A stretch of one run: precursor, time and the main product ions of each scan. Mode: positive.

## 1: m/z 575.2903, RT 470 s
   mass/charge     norm. int.
=============================
       299.196            100
       300.200             10
       145.122              6
       323.196              5

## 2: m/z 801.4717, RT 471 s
   mass/charge     norm. int.
=============================
       547.403            100
       293.178             85
       311.189             59
       548.405             38
       329.203             27
       312.195             21
       549.408              9
       294.182              9
       434.172              8
       165.002              6
       455.513              6
       469.275              6
       578.267              6
       595.366              6
       506.320              5
       135.049              5
       237.083              5
       390.249              5

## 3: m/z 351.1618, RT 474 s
   mass/charge     norm. int.
=============================
       349.183            100
       165.114             32
       197.040             32
       303.277             31
       293.176             29
       303.184             29
       348.385             28
       133.099             27
       336.250             27
        88.083             26
       141.128             26
       270.969             26
       124.971             25
       160.125             25
       281.256             25
       196.092             23
       311.199             23
       221.912             23

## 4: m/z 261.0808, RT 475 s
   mass/charge     norm. int.
=============================
       219.090            100
       150.089             77
       237.101             70
       241.107             67
       259.282             67
       168.086             66
       191.072             64
       174.109             62
       236.112             61
       258.098             61
       221.005             59
       195.090             57
       213.043             57
       259.118             46

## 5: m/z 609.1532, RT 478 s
   mass/charge     norm. int.
=============================
       549.241            100
       559.238             98
       503.240             83
       550.254             79
       515.238             78
       505.227             71
       421.253             68
       531.231             65
       490.238             64
       422.242             61
       475.207             61
       532.233             61
       607.380             60
       134.123             59
       181.062             56
       371.204             56
       371.269             55
       602.274             54

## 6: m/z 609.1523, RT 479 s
   mass/charge     norm. int.
=============================
       605.423            100
       592.253             71
       503.241             68
       532.236             67
       551.277             54
       549.246             53
       311.188             52
       591.260             50
       476.217             48
       559.228             47
       516.250             46
       521.243             46
       336.181             43
       531.236             41
       270.986             41
       227.181             39
       550.258             39
       394.213             39

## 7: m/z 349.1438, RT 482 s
   mass/charge     norm. int.
=============================
       147.113            100
       301.216             92
       288.241             90
       142.083             88
       286.975             82
       287.235             76
       305.260             76
       133.088             74
       347.255             74
       333.276             73
       347.298             73
       217.194             71
       297.271             71
       309.177             71

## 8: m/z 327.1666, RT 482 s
   mass/charge     norm. int.
=============================
       281.173            100
       109.102             85
       325.277             76
       181.140             75
       129.069             72
       133.083             61
       154.131             61
       285.138             61
       303.298             61
       131.087             58
       268.264             56
       282.272             56
       251.144             54
       248.245             53
       267.261             50
        77.099             49
       299.918             49
       287.200             47

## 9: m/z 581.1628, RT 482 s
   mass/charge     norm. int.
=============================
       553.275            100
       535.230             65
       465.191             64
       537.276             62
       579.295             50
       555.282             49
       409.234             46
       509.297             43
       579.258             38
       435.220             37
       451.172             34
       453.228             32
       466.196             31
       129.070             30
       554.282             29
       343.192             28
       383.178             27
       454.227             27

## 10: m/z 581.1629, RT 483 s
   mass/charge     norm. int.
=============================
       553.274            100
       553.240             34
       525.249             33
       465.189             32
       452.215             31
       453.231             31
       479.205             30
       466.197             30
       466.230             30
       509.293             30
       538.290             25
       257.130             23
       435.215             23
       535.233             22
       454.235             22
       478.184             21
       554.251             20
       525.333             18

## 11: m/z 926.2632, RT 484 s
   mass/charge     norm. int.
=============================
       876.405            100
       794.320             66
       908.427             59
       894.409             57
       922.009             48
       553.229             41
       409.193             39
       657.293             37
       377.176             36
       663.343             34
       391.191             33
       923.015             33
       858.384             32
       877.415             29
       707.330             28
       756.279             28
       880.453             28
       909.431             28

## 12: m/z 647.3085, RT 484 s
   mass/charge     norm. int.
=============================
       343.195            100
       361.204             19
       344.199             16
       349.216             16
       347.191             12
       645.434             12
       207.102             11
       273.119             10
       343.245             10
       115.078              8
       367.220              8
       487.348              8
       495.585              8
       301.216              7
       461.295              7
       243.140              7
       289.130              7
       545.296              7

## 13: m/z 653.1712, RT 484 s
   mass/charge     norm. int.
=============================
       349.211            100
       350.215             24
       579.259              9
       552.231              4

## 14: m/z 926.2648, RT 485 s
   mass/charge     norm. int.
=============================
       756.275            100
       909.435             92
       377.171             87
       707.336             72
       794.321             71
       908.436             70
       553.228             59
       876.403             57
       409.195             55
       657.291             48
       880.459             47
       894.418             42
       826.352             40
       922.011             40
       709.337             39
       862.436             38
       453.149             37
       877.405             37

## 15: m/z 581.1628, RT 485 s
   mass/charge     norm. int.
=============================
       553.278            100
       554.244             54
       579.265             54
       537.282             43
       554.288             43
       312.288             35
       465.188             35
       509.266             35
       531.370             32
       106.952             29
       144.063             28
       435.216             27
       421.147             26
       424.178             26
       564.273             26
       454.231             25
       479.214             25
       491.354             25

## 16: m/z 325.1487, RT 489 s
   mass/charge     norm. int.
=============================
       285.280            100
       286.312             80
       133.099             77
       151.111             76
       323.153             74
       323.224             63
       201.033             54
       277.217             54
       284.302             54
       281.181             53
       136.121             52
       143.090             50
       319.041             48
       281.236             47
       300.736             47
       226.189             45
       105.073             44
       202.880             43

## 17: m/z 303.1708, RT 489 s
   mass/charge     norm. int.
=============================
       301.130            100
       269.221             99
       290.184             77
       143.002             69
       167.112             67
       212.106             65
       237.113             64
       243.231             64
       149.130             61
       127.152             59
       178.121             57
       240.232             57
       271.140             56
       173.149             53
       177.089             53
       281.176             53
       171.001             52
       256.266             52

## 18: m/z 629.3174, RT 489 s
   mass/charge     norm. int.
=============================
       325.211            100
       566.295             49
       627.433             48
       326.213             30
       597.421             25
       598.418             23
       567.284             23
       611.403             22
       626.414             22
       467.235             21
       277.090             19
       513.352             18
       596.296             18
       514.355             18
       238.067             17
       233.113             17
       445.331             17
       373.272             17

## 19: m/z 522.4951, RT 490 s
   mass/charge     norm. int.
=============================
       263.237            100
       165.138             47
       245.228             43
       175.154             42
       211.173             41
       125.096             40
       179.176             40
       139.154             39
       197.161             36
       519.198             36
       208.109             32
       452.316             32
       242.039             31
       450.283             31
       497.305             30
       270.315             30
       319.198             28
       336.127             28

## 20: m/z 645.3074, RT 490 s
   mass/charge     norm. int.
=============================
       513.351            100
       259.130             85
       643.419             80
       585.379             77
       383.221             71
       529.344             66
       430.302             60
       303.179             52
       403.278             52
       177.092             51
       540.374             50
       325.209             50
       611.428             48
       173.063             45
       393.223             45
       530.358             45
       311.220             44
       374.209             44

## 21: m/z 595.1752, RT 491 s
   mass/charge     norm. int.
=============================
       386.185            100
       593.279             96
       523.228             71
       461.184             68
       578.287             65
       253.139             63
       465.224             53
       563.278             53
       479.235             52
       279.128             50
       490.237             50
       387.192             46
       337.211             44
       255.067             43
       326.219             43
       371.162             43
       477.220             43
       403.206             41

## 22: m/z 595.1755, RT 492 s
   mass/charge     norm. int.
=============================
       593.275            100
       387.190             59
       325.209             55
       386.188             54
       360.165             50
       461.189             48
       579.292             47
       451.203             47
       562.301             45
       564.268             44
       435.218             43
       527.327             39
       563.295             39
       388.839             37
       535.276             36
       561.284             36
       577.297             36
       578.282             36

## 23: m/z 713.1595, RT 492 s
   mass/charge     norm. int.
=============================
       640.264            100
       639.259             52
       711.425             33
       685.264             33
       561.286             32
       634.316             32
       119.087             31
       635.308             31
       411.241             30
       293.120             29
       710.276             28
       177.086             27
       459.241             27
       127.049             27
       287.127             27
       641.272             27
       538.218             26
       563.305             26

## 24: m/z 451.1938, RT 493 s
   mass/charge     norm. int.
=============================
       389.278            100
       449.247             94
       166.095             82
       137.136             73
       296.266             72
       384.332             71
       177.118             67
       226.950             67
       210.114             65
       335.146             63
       170.024             62
       449.315             59
       242.931             58
       435.346             58
       413.181             57
       433.304             57
       107.049             54
       323.843             54

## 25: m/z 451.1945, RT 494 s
   mass/charge     norm. int.
=============================
       389.281            100
       390.283             30
       419.259              8
       449.209              7
       391.283              5
       388.796              4
       145.099              4
       423.278              4
       135.044              4

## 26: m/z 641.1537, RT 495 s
   mass/charge     norm. int.
=============================
       562.294            100
       614.286             53
       563.293             48
       639.403             47
       540.208             43
       419.218             37
       561.283             36
       429.298             31
       613.285             29
       535.260             28
       189.094             26
       513.222             26
       613.244             26
       612.236             25
       121.098             24
       159.112             24
       487.217             23
       525.181             23

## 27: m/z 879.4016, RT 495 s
   mass/charge     norm. int.
=============================
       451.280            100
       452.285             21
       389.281             17
       390.283             11
       453.286              5
       226.947              4

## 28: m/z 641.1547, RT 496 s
   mass/charge     norm. int.
=============================
       562.291            100
       563.293             66
       639.404             49
       434.236             39
       613.246             38
       539.210             33
       533.258             32
       547.273             31
       462.240             29
       639.119             29
       534.308             28
       614.281             24
       429.297             20
       461.241             20
       561.290             19
       595.236             18
       419.223             17
       445.207             17

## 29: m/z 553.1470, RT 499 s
   mass/charge     norm. int.
=============================
       551.358            100
       211.142             34
       181.065             33
       223.153             33
       419.185             33
       279.191             32
       267.124             31
       149.099             29
       263.229             29
       365.270             29
       107.084             29
       452.130             29
       470.158             29
       347.899             28
       215.085             27
       418.883             26
       453.137             26
       483.044             26

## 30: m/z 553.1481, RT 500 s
   mass/charge     norm. int.
=============================
       551.353            100
       550.621             63
       551.627             49
       199.102             42
       151.046             42
       145.104             40
       550.275             40
       288.921             39
       448.764             39
       254.210             38
       283.269             37
       498.322             37
       311.094             36
       509.998             35
       139.028             35
       283.973             35
       150.099             34
       207.114             33

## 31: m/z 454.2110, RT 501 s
   mass/charge     norm. int.
=============================
       421.266            100
       451.306             30
       422.269             22
       413.269             18
       389.177             17
       234.126             16
       103.055             15
       452.279             15
       426.325             14
       314.187             13
       425.340             13
       413.226             12
       379.219             12
       415.348             12
       173.983             12
       369.271             12
       190.158             11
       414.201             11

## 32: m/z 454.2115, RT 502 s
   mass/charge     norm. int.
=============================
       421.269            100
       422.272             26
       451.325             14
       452.469             12
       378.279              8
       234.123              8
       136.040              7
       408.189              7
       119.085              6
       228.223              6
       367.171              6
       131.087              6
       452.286              5
       378.135              5
       187.145              5
       416.310              5
       266.153              5
       413.263              5

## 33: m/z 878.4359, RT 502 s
   mass/charge     norm. int.
=============================
       448.304            100
       453.299             50
       449.306             26
       421.275             26
       553.252              6
       265.962              5
       454.300              5
       830.510              4

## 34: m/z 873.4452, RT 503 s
   mass/charge     norm. int.
=============================
       448.304            100
       441.294             23
       449.309             16
       441.252             16
       450.305             11
       226.956             10
       453.287              9
       442.878              8
       381.082              7
       443.318              7
       421.271              7
       459.899              7
       507.216              7
       125.041              7
       208.060              7
       208.925              7
       311.937              6
       553.310              6

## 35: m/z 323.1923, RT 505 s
   mass/charge     norm. int.
=============================
       321.239            100
       321.158             52
       109.089             33
       126.104             31
       169.120             30
       121.105             29
       285.272             29
        98.059             28
       180.979             28
       221.118             28
       263.230             28
       321.074             28
       161.132             26
       267.274             26
       275.202             26
       189.125             26
       183.138             25
       193.194             25

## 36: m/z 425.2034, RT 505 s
   mass/charge     norm. int.
=============================
       367.222            100
       423.239            100
       109.066             88
       355.228             79
       155.074             73
       384.227             66
       247.024             64
        97.072             60
       326.219             60
       368.232             57
       423.284             57
       386.241             55
       185.126             54
       422.295             51
       266.204             50
       279.208             50
       124.077             49
       253.183             49

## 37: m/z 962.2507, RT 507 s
   mass/charge     norm. int.
=============================
       944.425            100
       673.294             90
       265.968             70
       774.465             69
       862.343             67
       202.087             63
       277.143             63
       367.148             63
       372.194             59
       516.214             56
       560.861             56
       100.083             55
       769.775             55
       946.421             55
       946.465             55
       400.159             54
       613.176             54
       634.147             54

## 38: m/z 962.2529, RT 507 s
   mass/charge     norm. int.
=============================
       944.422            100
       862.353             83
       900.434             57
       945.430             50
       946.424             41
       226.954             39
       902.455             32
       861.398             31
       454.889             30
       747.322             30
       916.392             29
       932.442             29
       393.061             29
       931.435             28
       674.288             26
       585.246             26
       792.258             25
       686.768             24

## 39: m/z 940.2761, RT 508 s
   mass/charge     norm. int.
=============================
       277.081            100
       689.324             82
       707.337             76
       359.150             69
       908.428             68
       923.445             65
       391.189             63
       906.428             63
       377.167             61
       937.492             58
       750.345             57
       575.232             56
       360.173             54
       613.331             52
       891.424             51
       294.939             50
       657.299             50
       675.306             49

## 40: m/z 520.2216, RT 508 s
   mass/charge     norm. int.
=============================
       306.201            100
       406.259             96
       307.205             76
       181.092             66
       127.053             63
       233.147             55
       342.155             52
       407.264             50
       355.171             49
       212.107             48
       505.295             46
       517.372             46
       406.329             45
       453.346             44
       455.280             43
       456.831             43
       245.226             41
       253.097             41

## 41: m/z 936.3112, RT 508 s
   mass/charge     norm. int.
=============================
       690.320            100
       553.232             90
       922.448             88
       551.265             85
       808.348             83
       689.323             80
       223.126             75
       503.198             75
       548.301             73
       707.339             72
       377.170             70
       770.283             70
       676.320             69
       535.227             64
       177.076             63
       363.929             63
       348.260             62
       706.310             62

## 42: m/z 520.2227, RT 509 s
   mass/charge     norm. int.
=============================
       306.202            100
       288.190             37
       406.255             33
       307.205             31
       420.267             28
       518.362             26
       517.328             24
       517.371             23
       271.245             22
       149.028             18
       432.701             18
       210.969             18
       117.089             17
       518.326             17
       255.162             16
       479.321             15
       501.477             15
       306.736             15

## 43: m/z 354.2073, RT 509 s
   mass/charge     norm. int.
=============================
       208.870            100
       189.171             94
       351.230             88
       161.910             85
       310.879             85
       331.310             85
       308.267             83
       254.155             78
       197.097             72
       181.188             68
       313.210             66
       352.225             66
       269.863             60
       176.044             55
       311.167             55
       336.251             52
       295.282             51

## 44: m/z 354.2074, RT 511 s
   mass/charge     norm. int.
=============================
       351.224            100
       352.227             71
       319.920             57
       121.069             55
       220.926             55
       213.910             51
       253.195             49
       240.968             48
       332.230             46
       351.311             46
       352.311             46
       354.204             46
       296.300             43
       223.093             41
       329.183             41
       336.252             38

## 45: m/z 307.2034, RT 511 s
   mass/charge     norm. int.
=============================
       305.158            100
       123.112             17
       109.100             15
       177.171             11
       121.093              9
       149.093              9
       165.124              9
        95.087              9
       305.244              9
       124.123              9
       131.084              9
       195.137              9
       174.133              9
       237.184              9
       163.110              8
       189.164              8
       190.166              8
       193.197              8

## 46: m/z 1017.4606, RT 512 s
   mass/charge     norm. int.
=============================
       520.325            100
       521.322             25
       522.599             13
       555.118              7
      1013.425              6
       522.333              6
       505.179              6
       538.237              5
       520.421              5
       498.336              5
       524.604              5
       300.208              5
       322.224              5
       663.178              5
       239.230              5
       430.308              5
       509.068              5
       135.003              5

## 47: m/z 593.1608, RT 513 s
   mass/charge     norm. int.
=============================
       533.256            100
       534.256             60
       505.218             21
       447.214             20
       591.256             19
       460.227             18
       461.230             17
       492.251             15
       446.201             13
       433.237             12
       547.238             11
       535.245             10
       435.301             10
       536.257             10
       431.181              9
       565.266              9
       564.233              9
       565.276              9

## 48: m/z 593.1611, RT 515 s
   mass/charge     norm. int.
=============================
       533.253            100
       534.257             33
       561.281             29
       460.222             23
       505.223             20
       461.230             17
       462.236             15
       562.290             14
       473.228             12
       535.261             12
       447.219             10
       493.260              9
       488.252              8
       503.198              8
       489.257              8
       504.230              7
       431.184              7
       564.228              7

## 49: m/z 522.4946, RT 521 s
   mass/charge     norm. int.
=============================
       520.320            100
       520.575             55
       207.079             44
       241.246             41
       111.120             38
       391.264             38
       299.222             36
       247.102             35
       474.175             35
       166.087             34
       188.107             34
       270.321             34
       131.961             33
       265.179             33
       502.319             33
       519.850             33
       226.950             32
       519.351             32

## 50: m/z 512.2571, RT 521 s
   mass/charge     norm. int.
=============================
       257.247            100
       239.237             87
       258.250             37
       252.197             34
       366.263             24
       275.254             21
       509.587             18
       442.257             15
       149.140             13
       224.203             13
       509.347             12
       167.143             12
       282.168             11
       165.088             11
       358.226             11
       226.968             10
       152.068             10
       450.308             10

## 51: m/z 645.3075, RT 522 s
   mass/charge     norm. int.
=============================
       643.415            100
       607.431             48
       429.293             32
       625.440             30
       301.211             26
       357.198             24
       443.312             24
       308.136             23
       145.120             22
       113.977             22
       310.159             22
       341.177             20
       575.394             20
       537.210             20
       567.392             20
       275.126             19
       335.219             18
       175.073             18

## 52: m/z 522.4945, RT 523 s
   mass/charge     norm. int.
=============================
       480.342            100
       478.331             85
       479.349             83
       270.310             71
       447.235             63
       481.376             63
       142.078             61
        95.086             59
       261.125             55
       390.418             54
       381.159             53
       481.329             53
       192.092             52
       207.102             52
       356.297             52
       478.058             52
       307.210             51
       214.067             48

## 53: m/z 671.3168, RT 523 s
   mass/charge     norm. int.
=============================
       385.240            100
       259.126             89
       539.367             77
       315.156             67
       231.094             66
       667.324             66
       668.417             65
       380.285             62
       359.219             58
       631.139             58
       668.352             55
       331.179             53
       479.421             52
       663.818             51
       317.197             50
       195.137             50
       545.315             50
       163.110             49

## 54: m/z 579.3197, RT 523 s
   mass/charge     norm. int.
=============================
       301.212            100
       302.217             16
       577.597              5
       577.439              4
        68.014              4

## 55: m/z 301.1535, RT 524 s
   mass/charge     norm. int.
=============================
       258.251            100
       257.245             53
       240.239             38
       259.253             32
       276.262             15
       239.235             15
       275.257             10
       187.172             10
       103.083              6
        61.092              6
       111.087              5
       143.121              5
       221.225              5
       287.093              5
       146.127              5
       265.176              5
       139.114              5
       118.097              5

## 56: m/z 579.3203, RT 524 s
   mass/charge     norm. int.
=============================
       301.211            100
       302.214             31
       576.409              6
       207.099              5
       400.270              4

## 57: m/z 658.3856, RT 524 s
   mass/charge     norm. int.
=============================
       380.292            100
       301.210             83
       381.294             36
       302.214             12
       656.409             10
       404.345              8
       655.453              8
       352.229              8
       422.357              8
       413.844              7
       303.212              7
       511.333              6
       655.402              6
       302.244              6
       218.163              5
       379.660              5
       626.817              5
       656.523              5

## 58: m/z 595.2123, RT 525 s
   mass/charge     norm. int.
=============================
       301.212            100
       567.330             89
       313.206             70
       537.279             61
       568.298             55
       568.343             55
       567.300             52
       295.195             50
       551.429             49
       331.214             42
       509.289             39
       577.316             39
       593.285             39
       437.231             38
       549.287             35
       552.443             33
       538.287             33
       592.382             32

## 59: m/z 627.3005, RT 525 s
   mass/charge     norm. int.
=============================
       429.296            100
       511.341             43
       625.423             34
       257.114             26
       358.311             24
       259.128             24
       512.347             24
       623.389             23
       359.308             23
       428.242             22
       624.381             22
       596.394             20
       609.433             19
       247.141             18
       159.084             17
       353.089             17
       276.120             17
       190.039             16

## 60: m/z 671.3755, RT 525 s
   mass/charge     norm. int.
=============================
       668.356            100
       669.343             50
       489.283             49
       456.307             43
       594.304             43
       455.314             39
       596.346             38
       523.347             38
       667.349             37
       107.053             35
       286.049             33
       243.136             33
       669.438             33
       249.152             31
       337.141             30
       158.966             30
       600.845             30
       316.080             29

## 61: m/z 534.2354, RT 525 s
   mass/charge     norm. int.
=============================
       292.190            100
       531.336             86
       532.368             75
       278.180             71
       532.316             67
       392.234             66
       175.137             61
       416.049             60
       188.110             59
       285.248             58
       279.254             56
       529.939             51
       486.154             49
       173.092             48
       218.101             48
       344.282             48
       406.261             47
       413.185             47

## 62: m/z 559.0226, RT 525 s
   mass/charge     norm. int.
=============================
       301.210            100
       302.217             14
       342.236              7
       131.048              6
       556.452              6
       503.511              5
       442.755              5
       505.249              5
       165.135              5
       232.136              5
       224.066              5
       541.242              5
       541.353              5
       557.351              5
       513.256              4
       333.130              4
       451.077              4
       294.211              4

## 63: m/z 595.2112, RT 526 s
   mass/charge     norm. int.
=============================
       567.322            100
       568.333             68
       467.277             62
       466.268             60
       435.211             57
       338.143             51
       564.274             50
       593.427             50
       257.140             48
       537.289             47
       295.205             46
       491.257             46
       295.140             44
       472.388             43
       289.127             42
       464.266             41
       551.444             41
       145.094             40

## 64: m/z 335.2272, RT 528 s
   mass/charge     norm. int.
=============================
       335.224            100
       333.333             74
       333.270             59
       329.869             58
       124.116             53
       179.102             53
       195.157             51
       313.201             49
       123.119             48
       315.009             48
       333.118             48
       237.184             46
       223.176             45
       293.021             44
       295.182             44
       182.186             41
       326.786             41
       224.105             41

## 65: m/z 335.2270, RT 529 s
   mass/charge     norm. int.
=============================
       333.277            100
       335.222             28
       137.098             28
       191.178             27
       302.239             26
       333.116             26
       333.172             25
       128.958             23
       165.171             22
       299.216             22
       147.076             22
       177.161             22
       265.958             22
       315.278             22
       294.245             21
       142.087             21
       251.199             21
       230.867             20

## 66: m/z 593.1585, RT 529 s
   mass/charge     norm. int.
=============================
       533.257            100
       534.254             96
       523.219             36
       493.247             34
       421.242             34
       487.248             33
       569.306             33
       567.290             27
       476.253             27
       461.227             26
       577.293             25
       433.244             22
       508.275             22
       537.254             22
       591.492             22
       201.073             21
       250.168             21
       251.119             21

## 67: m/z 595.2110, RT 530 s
   mass/charge     norm. int.
=============================
       593.274            100
       522.297             33
       533.251             29
       421.239             24
       567.294             23
       479.242             18
       568.294             14
       534.257             14
       523.298             10
       436.263              9
       507.274              8
       461.239              8
       465.220              7
       466.236              7
       535.293              6
       460.223              6
       593.415              6
       556.953              6

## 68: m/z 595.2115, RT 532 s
   mass/charge     norm. int.
=============================
       522.297            100
       421.238             72
       567.294             54
       479.245             45
       593.270             43
       523.304             27
       422.241             22
       507.275             21
       494.270             20
       593.405             19
       493.257             18
       480.246             17
       465.225             13
       569.305             13
       533.258             13
       476.251             12
       593.519             12
       435.250             12

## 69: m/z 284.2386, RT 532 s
   mass/charge     norm. int.
=============================
       265.255            100
       247.242             85
       135.120             52
       191.182             43
       153.128             41
       248.243             33
       129.088             31
       266.256             28
       107.086             27
       139.111             26
       125.135             25
       167.143             24
       125.096             23
       109.104             22
       149.133             21
       195.173             20
       213.181             18
       172.139             18

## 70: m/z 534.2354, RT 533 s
   mass/charge     norm. int.
=============================
       507.278            100
       406.258             99
       447.217             91
       508.275             91
       306.203             86
       433.205             60
       421.260             44
       507.225             44
       435.252             43
       448.220             43
       463.288             42
       531.383             41
       459.221             39
       420.217             38
       116.071             37
       454.911             36
       492.265             36
       252.876             35

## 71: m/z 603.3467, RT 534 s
   mass/charge     norm. int.
=============================
       339.219            100
       321.210             69
       322.213             26
       535.283             17
       357.237             13
       533.250             12
       534.341             11
       600.334             11
       319.034             10
       185.061              9
       288.204              9
       291.260              9
       213.192              9
       259.094              9
       459.208              9
       461.304              9
       241.167              8
       387.150              8

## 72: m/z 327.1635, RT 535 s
   mass/charge     norm. int.
=============================
       266.253            100
       265.246             63
       325.328             59
       139.108             51
       283.264             42
       325.207             36
       248.240             35
       195.177             34
       324.328             33
       154.134             32
       115.076             29
       186.161             25
       107.967             25
       111.095             25
       164.037             25
       186.137             25
       199.161             24
       231.140             24

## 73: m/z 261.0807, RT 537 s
   mass/charge     norm. int.
=============================
       223.004            100
       259.118             89
       257.160             86
       213.021             77
       259.084             77
       176.121             71
       137.092             70
       243.080             66
       199.063             64

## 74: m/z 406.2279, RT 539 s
   mass/charge     norm. int.
=============================
       365.206            100
       363.199             86
       134.093             79
       169.011             79
       149.023             76
       306.150             74
       133.091             73
       161.132             71
       362.162             71
       350.994             70
       404.175             69
       330.256             67
       399.996             67
       301.129             64
       397.385             64
       268.720             60
       119.903             59
       341.188             59

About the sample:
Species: Cyanobacteria
MS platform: maXis
Preparation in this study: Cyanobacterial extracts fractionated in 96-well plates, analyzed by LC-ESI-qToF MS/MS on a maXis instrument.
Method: LC-ESI-qToF MS/MS, maXis
Title: Cyanobacteria
